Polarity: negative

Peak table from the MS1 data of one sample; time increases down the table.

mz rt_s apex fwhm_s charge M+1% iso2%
658.110 307 8.1e0 3 - - -
162.977 307 7.1e0 5 - - -
837.293 307 5.1e0 3 - - -
132.873 307 4.5e0 4 - - -
172.832 308 1.5e1 4 - - -
611.106 308 1.4e1 4 - - -
784.098 308 3.0e0 4 - - -
514.112 308 2.4e1 5 - - -
537.321 308 1.6e1 5 - - -
172.828 308 1.4e1 4 - - -
127.864 308 5.1e0 6 - - -
469.099 309 1.0e1 5 - - -
174.879 309 9.1e0 12 - - -
257.132 309 2.7e1 4 - - -
123.901 309 5.7e0 3 - - -
575.262 309 4.1e0 6 - - -
617.268 310 1.2e1 6 - - -
496.061 311 5.1e0 5 - - -
731.058 312 2.0e1 4 - - -
183.014 312 1.9e1 12 - - -
351.160 312 7.1e0 3 - - -
173.874 312 4.9e0 5 - - -
174.828 312 1.1e1 5 - - -
101.937 312 9.3e0 6 - - -
835.263 312 3.0e0 4 - - -
146.938 313 1.3e1 5 - - -
679.139 313 1.6e1 6 - - -
162.986 313 9.1e0 8 - - -
775.236 314 8.1e0 5 - - -
353.096 314 2.0e1 5 - - -
170.830 314 1.9e1 14 - - -
127.873 314 1.1e1 5 - - -
134.866 314 1.1e1 6 - - -
197.813 314 5.1e0 4 - - -
996.362 314 4.1e0 4 - - -
125.873 315 1.5e1 10 - - -
577.144 315 7.1e0 4 - - -
134.892 316 6.1e0 3 - - -
501.156 317 4.2e1 5 - - -
133.014 317 2.1e1 6 - - -
554.070 317 1.3e1 5 - - -
482.079 317 8.1e0 2 - - -
532.026 317 4.1e0 4 - - -
102.950 317 2.2e1 12 - - -
115.919 317 1.4e1 11 - - -
134.868 317 1.0e1 7 - - -
101.939 317 7.1e0 6 - - -
170.836 318 1.7e1 4 - - -
615.237 318 8.1e0 3 - - -
134.986 318 8.1e0 5 - - -
470.175 318 6.1e0 5 - - -
701.113 318 6.1e0 7 - - -
558.222 318 1.4e1 3 - - -
563.123 318 4.6e0 6 - - -
419.137 319 2.7e1 4 - - -
174.874 319 1.0e1 8 - - -
601.223 319 9.1e0 4 - - -
179.109 319 9.1e0 5 - - -
174.831 319 8.7e0 3 - - -
178.977 319 7.1e0 4 - - -
125.909 319 5.1e0 4 - - -
160.895 319 4.1e0 3 - - -
206.975 319 8.1e0 5 - - -
782.290 319 7.1e0 4 - - -
172.867 319 6.6e0 5 - - -
123.901 319 5.1e0 5 - - -
759.232 320 2.3e1 6 - - -
679.279 320 4.1e0 5 - - -
136.905 320 5.1e0 5 - - -
777.336 321 1.2e1 4 - - -
838.321 321 2.9e1 5 - - -
415.209 321 7.1e0 4 - - -
677.131 322 4.2e1 10 - - -
759.254 322 1.8e1 3 - - -
837.325 323 3.0e1 4 - - -
484.062 324 3.3e1 4 - - -
678.131 324 1.6e1 8 - - -
731.042 324 1.0e1 6 - - -
135.115 324 9.1e0 4 - - -
161.041 324 4.1e0 5 - - -
439.076 325 1.6e1 5 - - -
179.106 325 4.3e1 6 - - -
656.105 325 1.1e1 4 - - -
661.245 325 1.0e1 5 - - -
134.979 325 1.0e1 6 - - -
709.132 325 7.1e0 4 - - -
138.869 325 4.1e0 6 - - -
417.165 326 5.8e0 3 - - -
115.922 326 1.1e1 3 - - -
118.994 326 6.1e0 4 - - -
127.873 327 1.3e1 5 - - -
173.867 327 9.1e0 3 - - -
137.008 328 4.7e1 55 - - -
168.839 328 1.6e1 9 - - -
681.355 328 1.0e1 4 - - -
619.298 328 5.1e0 4 - - -
133.010 328 1.1e1 7 - - -
690.100 328 1.0e1 5 - - -
521.328 328 9.0e0 4 - - -
170.835 329 2.2e1 4 - - -
